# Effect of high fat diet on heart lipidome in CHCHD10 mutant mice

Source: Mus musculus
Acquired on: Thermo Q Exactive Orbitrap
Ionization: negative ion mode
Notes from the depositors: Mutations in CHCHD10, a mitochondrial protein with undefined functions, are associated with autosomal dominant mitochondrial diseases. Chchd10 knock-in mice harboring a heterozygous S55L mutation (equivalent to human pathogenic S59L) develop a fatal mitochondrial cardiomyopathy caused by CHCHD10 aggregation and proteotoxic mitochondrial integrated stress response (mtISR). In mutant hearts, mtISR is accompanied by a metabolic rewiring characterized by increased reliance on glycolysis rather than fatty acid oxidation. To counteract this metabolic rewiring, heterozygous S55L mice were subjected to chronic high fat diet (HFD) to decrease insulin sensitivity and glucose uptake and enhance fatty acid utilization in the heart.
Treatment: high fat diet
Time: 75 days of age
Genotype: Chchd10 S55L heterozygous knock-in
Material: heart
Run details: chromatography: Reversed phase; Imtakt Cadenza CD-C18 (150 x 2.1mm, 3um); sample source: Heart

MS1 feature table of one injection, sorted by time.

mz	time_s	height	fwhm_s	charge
1171.6386	371	2.0e5	7	1
738.2768	371	1.8e5	9	1
1530.9934	371	1.2e5	6	1
686.2603	371	1.2e5	8	-
728.2770	371	1.2e5	8	-
1165.6205	371	1.1e5	6	-
1093.6183	371	1.1e5	8	1
834.5322	371	9.4e4	7	-
1188.6243	371	9.1e4	5	-
584.3580	371	8.9e4	8	-
754.2478	371	8.4e4	7	-
709.2708	371	7.6e4	6	-
654.3105	371	7.5e4	7	-
681.4105	371	6.7e4	9	-
540.6631	371	6.6e4	7	-
1239.6243	371	6.6e4	6	-
710.2451	371	6.4e4	6	-
655.2976	371	6.2e4	7	-
619.3409	371	5.8e4	8	-
640.2559	371	5.4e4	3	-
1233.6069	371	5.3e4	5	-
699.3051	371	5.2e4	8	-
243.1963	371	4.6e4	8	-
624.2914	372	3.7e5	8	-
666.2772	372	8.8e4	8	-
806.2639	372	8.8e4	9	-
628.3468	372	8.2e4	6	-
648.3524	372	6.2e4	8	-
540.0071	372	5.2e4	6	-
812.2807	372	4.8e4	9	-
325.2747	373	1.6e5	12	1
769.3777	373	1.1e5	6	1
690.2566	373	4.3e4	8	-
638.3678	374	2.8e5	12	1
269.2123	374	2.4e5	8	1
596.2971	374	5.0e4	5	-
221.1545	374	4.7e4	8	-
1068.7230	375	4.2e5	7	1
1136.7104	375	1.9e5	5	1
1085.7133	375	8.4e4	7	1
1204.6983	375	7.3e4	5	-
699.3367	375	6.4e4	13	-
853.5780	375	4.8e4	6	-
709.3656	377	4.3e5	10	1
1169.7698	377	2.6e5	7	1
457.2786	377	1.9e5	29	-
725.3399	377	1.9e5	8	-
321.2104	377	8.7e4	7	-
1091.7540	377	6.6e4	6	-
650.9497	377	6.0e4	14	-
288.2921	377	5.5e4	6	-
710.3394	377	5.0e4	9	-
309.1711	377	5.0e4	12	-
661.4058	377	4.8e4	6	-
538.3149	377	4.4e4	5	-
664.3842	377	4.4e4	10	-
312.0950	377	4.3e4	5	-
563.3617	378	5.5e5	8	1
625.3618	378	4.9e5	8	1
1094.7386	378	3.0e5	7	1
484.3314	378	2.8e5	8	-
657.3520	378	2.7e5	8	-
703.3494	378	2.3e5	7	1
1013.7298	378	2.2e5	6	1
658.3701	378	2.2e5	8	1
639.3451	378	2.2e5	7	1
693.3489	378	1.9e5	9	1
640.3719	378	1.6e5	7	-
718.3152	378	1.6e5	6	1
556.3190	378	1.5e5	8	-
777.3521	378	1.2e5	8	1
1100.7756	378	1.2e5	3	-
617.4166	378	1.0e5	8	-
721.3209	378	1.0e5	8	1
1237.7551	378	1.0e5	6	-
1118.7720	378	8.9e4	7	1
1185.7431	378	8.5e4	6	1
589.3741	378	8.2e4	6	-
236.1052	378	7.5e4	12	-
786.3012	378	7.2e4	5	1
512.3625	378	7.0e4	8	-
1081.7153	378	6.4e4	6	-
839.3231	378	5.6e4	5	-
794.3419	378	4.3e4	5	-
593.3038	379	4.9e5	10	1
592.3624	379	3.5e5	8	1
548.3016	379	3.0e5	8	1
583.3362	379	2.8e5	9	1
231.9317	379	2.5e5	49	-
506.3250	379	2.0e5	9	1
631.3495	379	1.6e5	10	1
521.2834	379	1.4e5	6	1
702.3205	379	1.2e5	9	1
1162.7240	379	1.0e5	8	-
771.3364	379	9.4e4	8	-
1006.6867	379	9.0e4	7	-
592.3249	379	8.6e4	9	-
571.3781	379	8.2e4	6	-
687.3704	379	6.2e4	9	-
650.4042	379	6.0e4	8	-
